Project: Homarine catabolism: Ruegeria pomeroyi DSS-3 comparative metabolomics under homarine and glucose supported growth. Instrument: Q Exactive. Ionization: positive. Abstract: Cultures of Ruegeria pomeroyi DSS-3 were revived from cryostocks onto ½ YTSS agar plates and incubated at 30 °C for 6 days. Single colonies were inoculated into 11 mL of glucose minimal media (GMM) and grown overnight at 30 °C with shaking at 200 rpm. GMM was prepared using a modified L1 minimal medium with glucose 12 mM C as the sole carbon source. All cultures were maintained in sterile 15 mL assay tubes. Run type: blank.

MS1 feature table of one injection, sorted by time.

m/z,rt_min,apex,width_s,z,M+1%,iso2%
256.263,4.91,4.0e4,228,-,-,-
162.070,4.91,3.7e4,20,-,-,-
137.038,4.91,2.0e4,21,-,-,-
83.086,4.91,1.8e4,14,-,-,-
394.137,4.91,1.7e4,15,-,-,-
227.075,4.93,3.2e4,10,-,-,-
380.337,4.93,1.8e4,30,-,-,-
233.099,4.94,4.9e4,35,-,-,-
182.109,4.94,2.7e4,25,-,-,-
137.059,4.94,1.9e4,28,-,-,-
124.087,4.96,1.9e5,4,-,-,-
102.067,4.96,1.8e5,4,-,-,-
122.072,4.96,1.8e5,4,-,-,-
84.056,4.96,1.4e5,4,-,-,-
103.087,4.96,1.4e5,4,-,-,-
89.072,4.96,1.3e5,4,-,-,-
154.098,4.96,1.3e5,6,-,-,-
151.097,4.96,1.2e5,4,-,-,-
117.066,4.96,1.2e5,4,-,-,-
145.097,4.96,1.1e5,4,-,-,-
126.066,4.96,1.1e5,4,-,-,-
136.087,4.96,1.1e5,5,-,-,-
128.082,4.96,1.0e5,4,-,-,-
115.087,4.96,9.3e4,4,-,-,-
127.087,4.96,9.3e4,4,-,-,-
87.092,4.96,9.2e4,4,-,-,-
111.092,4.96,8.4e4,4,-,-,-
152.082,4.96,8.1e4,6,-,-,-
156.077,4.96,6.2e4,7,-,-,-
69.045,4.96,6.0e4,7,-,-,-
100.051,4.96,5.5e4,4,-,-,-
126.103,4.96,5.4e4,5,-,-,-
85.051,4.96,4.5e4,14,-,-,-
139.087,4.96,4.2e4,3,-,-,-
104.107,4.96,3.8e4,23,-,-,-
108.056,4.96,3.7e4,5,-,-,-
157.097,4.96,2.7e4,21,-,-,-
204.123,4.96,2.4e4,22,-,-,-
145.072,4.96,2.3e4,22,-,-,-
135.121,4.96,2.2e4,23,-,-,-
203.106,4.96,1.9e4,16,-,-,-
89.060,4.96,1.8e4,79,-,-,-
153.102,4.96,1.7e4,8,-,-,-
137.065,4.97,4.6e4,30,-,-,-
141.047,4.97,3.1e4,25,-,-,-
147.088,4.97,2.7e4,25,-,-,-
479.192,4.97,1.9e4,36,-,-,-
129.102,4.97,1.8e4,10,-,-,-
188.114,4.99,2.7e4,31,-,-,-
210.096,4.99,2.5e4,25,-,-,-
138.027,4.99,2.0e4,22,-,-,-
101.108,5.00,2.1e4,22,-,-,-
353.129,5.02,1.6e4,20,-,-,-
60.058,5.04,6.8e4,21,-,-,-
225.066,5.04,1.8e4,26,-,-,-
212.165,5.04,1.7e4,135,-,-,-
297.103,5.05,2.8e4,25,-,-,-
120.102,5.08,6.0e4,13,-,-,-
254.086,5.08,4.2e4,24,-,-,-
278.202,5.08,1.7e4,21,-,-,-
197.129,5.10,2.5e4,109,-,-,-
312.139,5.10,1.8e4,30,-,-,-
117.066,5.13,1.8e5,4,-,-,-
103.087,5.13,1.8e5,4,-,-,-
124.087,5.13,1.6e5,4,-,-,-
128.082,5.13,1.5e5,4,-,-,-
137.082,5.13,1.4e5,6,-,-,-
122.071,5.13,1.2e5,4,-,-,-
84.056,5.13,1.1e5,4,-,-,-
126.066,5.13,1.1e5,4,-,-,-
115.087,5.13,1.0e5,6,-,-,-
154.098,5.13,1.0e5,6,-,-,-
139.097,5.13,9.8e4,6,-,-,-
136.087,5.13,7.3e4,5,-,-,-
156.077,5.13,7.1e4,4,-,-,-
144.077,5.13,7.0e4,7,-,-,-
126.103,5.13,5.8e4,4,-,-,-
153.077,5.13,4.6e4,4,-,-,-
99.092,5.13,4.3e4,9,-,-,-
132.077,5.13,4.1e4,6,-,-,-
139.087,5.13,3.4e4,8,-,-,-
150.103,5.13,3.3e4,9,-,-,-
176.093,5.13,2.8e4,7,-,-,-
108.056,5.13,2.4e4,6,-,-,-
198.123,5.13,1.8e4,17,-,-,-
468.389,5.13,1.6e4,7,-,-,-
396.916,5.15,1.8e4,27,-,-,-
187.225,5.19,7.1e4,55,-,-,-
255.081,5.21,1.8e5,32,1,11,-
158.081,5.21,1.8e4,30,-,-,-
153.091,5.22,1.7e4,120,-,-,-
185.129,5.24,1.9e4,47,-,-,-
282.191,5.24,1.9e4,39,-,-,-
271.055,5.26,2.4e4,29,-,-,-
213.059,5.32,1.5e5,24,-,-,-
140.043,5.33,1.3e5,30,-,-,-
265.102,5.33,4.0e4,31,-,-,-
383.218,5.35,1.7e4,14,-,-,-
103.087,5.37,1.8e5,4,-,-,-
137.082,5.37,1.8e5,6,-,-,-
